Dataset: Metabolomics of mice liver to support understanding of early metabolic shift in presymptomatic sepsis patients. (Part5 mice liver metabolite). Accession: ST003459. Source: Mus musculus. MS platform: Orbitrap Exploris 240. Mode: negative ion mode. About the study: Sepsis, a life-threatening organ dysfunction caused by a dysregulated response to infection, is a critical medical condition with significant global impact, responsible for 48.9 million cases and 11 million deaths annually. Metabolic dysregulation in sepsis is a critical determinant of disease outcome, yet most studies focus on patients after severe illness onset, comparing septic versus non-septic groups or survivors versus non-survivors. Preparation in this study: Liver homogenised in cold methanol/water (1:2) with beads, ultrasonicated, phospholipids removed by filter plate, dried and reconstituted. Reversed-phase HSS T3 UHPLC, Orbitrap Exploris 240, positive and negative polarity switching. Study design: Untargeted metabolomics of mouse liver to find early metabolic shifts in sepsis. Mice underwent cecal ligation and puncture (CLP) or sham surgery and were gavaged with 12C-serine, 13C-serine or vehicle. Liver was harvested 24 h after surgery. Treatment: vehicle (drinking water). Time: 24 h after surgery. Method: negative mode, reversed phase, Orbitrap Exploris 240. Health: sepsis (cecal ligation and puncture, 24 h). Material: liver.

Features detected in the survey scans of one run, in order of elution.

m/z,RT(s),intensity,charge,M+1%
418.846,712,3.8e4,-,-
274.960,712,3.8e4,-,-
238.858,712,3.6e4,-,-
181.907,713,3.9e4,-,-
276.896,714,3.4e4,-,-
266.896,715,4.3e4,-,-
219.951,716,1.2e5,-,-
271.874,716,4.0e4,-,-
372.900,716,3.7e4,-,-
437.814,716,3.7e4,-,-
134.895,716,1.2e5,-,-
127.942,716,6.5e4,-,-
141.936,716,3.9e4,-,-
173.876,716,3.8e4,-,-
171.947,716,3.3e4,-,-
557.871,717,5.2e4,-,-
579.814,717,3.8e4,-,-
130.984,717,3.5e4,-,-
598.855,718,4.0e4,-,-
660.710,718,3.8e4,-,-
657.717,718,3.4e4,-,-
117.000,718,4.7e4,-,-
84.991,718,3.5e4,-,-
544.819,719,4.3e4,-,-
679.705,720,3.7e4,-,-
290.890,720,3.4e4,-,-
206.855,721,5.0e4,-,-
518.832,721,4.4e4,-,-
619.767,721,4.3e4,-,-
264.889,721,3.9e4,-,-
349.904,721,3.9e4,-,-
332.885,721,3.3e4,-,-
178.961,722,3.9e4,-,-
193.997,722,3.5e4,-,-
102.934,722,8.7e4,-,-
414.851,722,4.0e4,-,-
493.819,722,3.6e4,-,-
327.906,722,3.4e4,-,-
101.981,723,4.2e4,-,-
728.811,723,3.5e4,-,-
330.899,723,3.5e4,-,-
527.808,724,1.1e5,-,-
356.130,724,5.0e4,-,-
660.824,724,5.0e4,-,-
104.929,724,4.6e4,-,-
238.859,724,3.6e4,-,-
191.946,724,3.3e4,-,-
384.874,725,4.3e4,-,-
308.863,725,4.0e4,-,-
418.846,725,4.0e4,-,-
349.867,726,5.5e4,-,-
372.901,726,4.3e4,-,-
517.780,726,4.0e4,-,-
644.851,726,3.5e4,-,-
538.801,726,3.5e4,-,-
550.799,726,4.3e4,-,-
426.829,726,4.2e4,-,-
146.884,726,4.0e4,-,-
171.947,726,4.0e4,-,-
231.871,726,3.8e4,-,-
223.902,727,1.5e5,-,-
147.939,727,3.3e4,-,-
407.879,727,3.3e4,-,-
116.928,728,2.4e5,-,-
515.823,728,2.4e5,-,-
98.939,728,2.2e5,-,-
99.926,728,1.9e5,-,-
498.785,728,1.5e5,-,-
527.807,728,1.3e5,-,-
350.858,728,1.2e5,-,-
158.939,728,1.1e5,-,-
114.949,728,7.9e4,-,-
500.784,728,7.9e4,-,-
561.865,728,7.4e4,-,-
262.858,728,7.2e4,-,-
297.925,728,4.9e4,-,-
678.797,728,4.5e4,-,-
336.879,728,4.4e4,-,-
131.944,728,4.4e4,-,-
162.934,728,3.7e4,-,-
86.947,728,3.5e4,-,-
324.846,728,3.4e4,-,-
136.906,728,3.8e4,-,-
149.004,729,4.1e4,-,-
339.807,730,6.0e4,-,-
464.803,730,3.9e4,-,-
553.876,730,3.6e4,-,-
224.909,730,4.8e4,-,-
212.921,731,6.1e4,-,-
294.880,731,3.7e4,-,-
223.902,732,1.4e5,-,-
390.873,732,4.7e4,-,-
357.922,732,4.4e4,-,-
216.870,732,4.2e4,-,-
766.696,732,3.3e4,-,-
102.934,732,7.5e4,-,-
305.870,732,4.3e4,-,-
679.705,732,3.6e4,-,-
244.884,733,3.9e4,-,-
450.842,733,3.8e4,-,-
